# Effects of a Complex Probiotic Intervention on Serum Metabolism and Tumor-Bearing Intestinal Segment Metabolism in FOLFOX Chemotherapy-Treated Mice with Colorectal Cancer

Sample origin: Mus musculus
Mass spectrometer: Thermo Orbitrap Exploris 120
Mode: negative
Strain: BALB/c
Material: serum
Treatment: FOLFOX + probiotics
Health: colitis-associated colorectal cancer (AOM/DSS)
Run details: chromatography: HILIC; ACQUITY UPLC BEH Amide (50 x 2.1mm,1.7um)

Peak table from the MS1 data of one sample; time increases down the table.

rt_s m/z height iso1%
58 85.065 8.8e4 -
58 405.005 7.8e4 -
58 242.056 7.6e4 -
59 183.015 2.9e5 -
59 366.985 1.5e5 -
59 641.088 1.5e5 -
59 171.051 1.3e5 -
59 179.038 1.1e5 -
59 514.322 9.6e4 -
59 87.045 8.0e4 -
59 206.162 7.2e4 -
59 202.071 1.6e6 8
59 290.087 3.4e5 -
59 265.066 2.9e5 -
59 262.092 1.9e5 -
59 227.052 1.7e5 -
59 341.109 1.6e5 -
59 149.027 1.2e5 -
59 112.051 1.0e5 -
59 112.040 9.9e4 -
59 398.933 8.8e4 -
59 331.190 7.8e4 -
59 186.055 7.6e4 -
59 162.055 7.6e4 -
60 238.048 2.3e5 -
60 901.597 7.6e4 -
60 155.071 7.1e4 -
60 251.014 5.7e4 -
61 286.068 1.4e5 -
61 873.696 1.3e5 -
61 139.025 8.7e4 -
61 351.217 8.5e4 -
61 843.657 8.3e4 -
61 896.526 8.1e4 -
61 171.056 7.7e4 -
61 187.041 7.4e4 -
61 143.107 7.2e4 -
61 93.845 5.7e4 -
61 125.024 4.3e5 -
61 480.308 1.6e5 -
61 145.050 1.6e5 -
61 355.087 1.1e5 -
61 173.071 8.9e4 -
61 207.086 8.8e4 -
61 153.016 8.4e4 -
61 860.533 7.7e4 -
61 174.992 7.1e4 -
61 731.554 6.5e4 -
62 267.107 8.6e5 -
62 363.216 7.2e5 -
62 295.102 4.3e5 -
62 235.972 3.8e5 -
62 201.025 3.6e5 -
62 142.020 2.2e5 -
62 199.058 2.1e5 -
62 162.939 1.7e5 -
62 308.116 1.7e5 -
62 313.237 1.5e5 -
62 165.055 1.4e5 -
62 143.071 1.3e5 -
62 198.113 1.2e5 -
62 914.550 9.7e4 -
62 433.279 9.2e4 -
62 136.991 8.6e4 -
62 112.999 8.5e4 -
62 149.944 7.7e4 -
62 147.066 7.3e4 -
63 242.069 1.7e5 -
63 894.631 1.3e5 -
63 898.585 1.1e5 -
63 789.612 1.0e5 -
63 234.975 9.7e4 -
63 250.967 8.3e4 -
63 151.060 7.0e4 -
63 226.047 5.9e4 -
63 240.035 7.6e5 -
63 137.035 2.6e5 -
63 168.033 2.6e5 -
63 143.991 1.6e5 -
63 337.235 1.5e5 -
63 223.019 1.1e5 -
63 295.226 6.3e4 -
64 217.002 1.7e6 8
64 156.990 1.3e6 6
64 159.029 4.0e5 -
64 109.040 1.6e5 -
64 478.292 1.5e5 -
64 354.118 1.4e5 -
64 476.277 1.4e5 -
64 926.613 1.2e5 -
64 593.368 1.1e5 -
64 310.113 1.0e5 -
64 257.175 1.0e5 -
64 232.924 8.6e4 -
64 890.589 8.0e4 -
64 777.455 7.3e4 -
65 865.640 1.8e6 54
65 146.965 1.2e6 -
65 99.008 6.2e5 -
65 163.060 4.5e5 -
